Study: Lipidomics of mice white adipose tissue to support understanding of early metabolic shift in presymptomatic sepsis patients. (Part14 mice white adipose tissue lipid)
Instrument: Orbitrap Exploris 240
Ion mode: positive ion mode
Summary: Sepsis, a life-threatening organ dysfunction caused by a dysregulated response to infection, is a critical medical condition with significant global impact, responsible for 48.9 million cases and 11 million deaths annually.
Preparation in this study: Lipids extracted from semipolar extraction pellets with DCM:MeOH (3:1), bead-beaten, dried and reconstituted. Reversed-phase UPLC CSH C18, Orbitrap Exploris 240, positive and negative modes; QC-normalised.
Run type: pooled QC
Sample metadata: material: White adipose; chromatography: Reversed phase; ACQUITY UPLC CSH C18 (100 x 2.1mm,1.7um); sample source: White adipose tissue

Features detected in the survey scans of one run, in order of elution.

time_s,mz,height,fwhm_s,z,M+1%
32,221.170,3.2e6,2,2,26
32,241.215,1.9e6,3,-,-
32,265.196,9.9e5,2,-,-
33,768.536,3.2e6,3,1,44
33,521.335,2.5e6,3,-,-
33,256.850,2.1e6,3,-,-
33,362.759,2.1e6,3,2,49
33,441.332,1.3e6,3,1,30
33,235.185,1.1e6,3,-,-
33,469.363,1.0e6,3,1,41
33,219.712,9.0e5,3,-,-
33,315.204,8.0e5,3,-,-
34,302.196,4.2e6,3,1,20
34,346.222,2.7e6,3,-,-
34,239.248,1.1e6,3,-,-
34,629.401,9.7e5,3,-,-
34,564.359,7.8e5,3,-,-
34,520.333,7.0e5,3,-,-
34,293.190,6.9e5,2,-,-
34,432.280,1.1e6,2,-,-
34,388.254,1.1e6,2,-,-
34,476.306,8.6e5,3,-,-
34,327.201,6.5e5,3,-,-
35,526.361,4.9e6,3,-,-
36,227.451,3.0e6,7,-,-
39,367.269,2.8e6,3,-,-
41,344.207,3.0e6,3,-,-
42,304.175,2.4e6,3,-,-
42,439.102,1.8e6,3,-,-
42,725.468,1.3e6,7,-,-
43,613.351,7.1e6,4,1,30
43,299.062,2.2e6,3,-,-
43,267.001,5.1e6,5,-,-
43,268.999,2.6e6,4,-,-
43,477.380,2.6e6,3,-,-
43,308.028,1.5e6,3,-,-
43,463.364,1.5e6,3,-,-
43,627.385,1.3e6,5,-,-
43,274.057,7.9e5,4,-,-
44,219.095,3.1e6,4,-,-
44,619.284,2.7e6,4,-,-
44,272.060,1.2e6,5,-,-
44,583.879,7.0e5,5,-,-
44,388.394,6.3e5,40,-,-
45,299.121,8.4e6,4,1,19
45,458.253,8.2e6,3,1,32
45,437.193,6.5e6,6,1,34
45,397.201,6.0e6,4,1,38
45,502.316,5.8e6,3,-,-
45,446.254,2.7e6,4,-,-
45,473.265,1.9e6,4,-,-
45,281.111,1.7e6,3,-,-
45,680.294,8.6e5,3,-,-
45,279.123,8.0e5,5,-,-
45,635.314,7.3e5,3,-,-
45,223.064,3.2e6,5,-,-
45,516.332,3.0e6,3,1,25
45,736.354,2.6e6,4,1,65
45,514.297,1.9e6,5,-,-
45,297.133,1.7e6,4,-,-
45,325.027,1.3e6,3,-,-
45,724.967,1.2e6,5,-,-
45,472.290,1.2e6,5,-,-
45,431.206,9.1e5,4,-,-
46,664.323,1.9e6,2,-,-
46,208.072,1.8e6,3,-,-
46,486.266,7.0e5,5,-,-
46,219.712,6.8e5,6,-,-
46,735.356,6.0e5,3,-,-
47,640.895,9.4e5,5,-,-
47,997.602,8.6e5,3,-,-
47,540.028,8.4e5,4,3,79
47,458.289,7.6e5,3,-,-
47,312.040,6.6e5,3,-,-
47,499.304,1.5e6,9,-,-
47,530.311,1.1e6,3,-,-
47,269.175,7.2e5,3,-,-
49,219.187,2.5e6,3,-,-
49,413.073,1.2e6,5,-,-
49,295.101,6.5e5,3,-,-
49,429.047,6.4e5,5,1,26
49,578.374,6.3e5,10,-,-
49,390.219,3.5e6,3,1,27
49,373.080,2.1e6,6,1,32
49,436.149,1.1e6,5,1,39
50,288.290,1.2e6,6,-,-
50,472.307,9.6e5,3,1,27
52,245.111,6.7e6,3,1,14
52,452.322,7.8e5,3,1,26
52,533.285,6.8e5,4,1,27
52,792.568,5.8e5,5,1,40
52,470.290,2.8e6,4,1,27
52,567.364,1.5e6,4,1,36
52,414.227,6.4e5,4,1,35
52,339.152,5.9e5,6,-,-
52,492.309,5.8e5,5,1,23
53,297.082,6.0e6,4,-,-
53,299.062,4.2e6,5,1,19
53,225.043,2.8e6,5,-,-
53,224.062,2.5e6,4,1,10
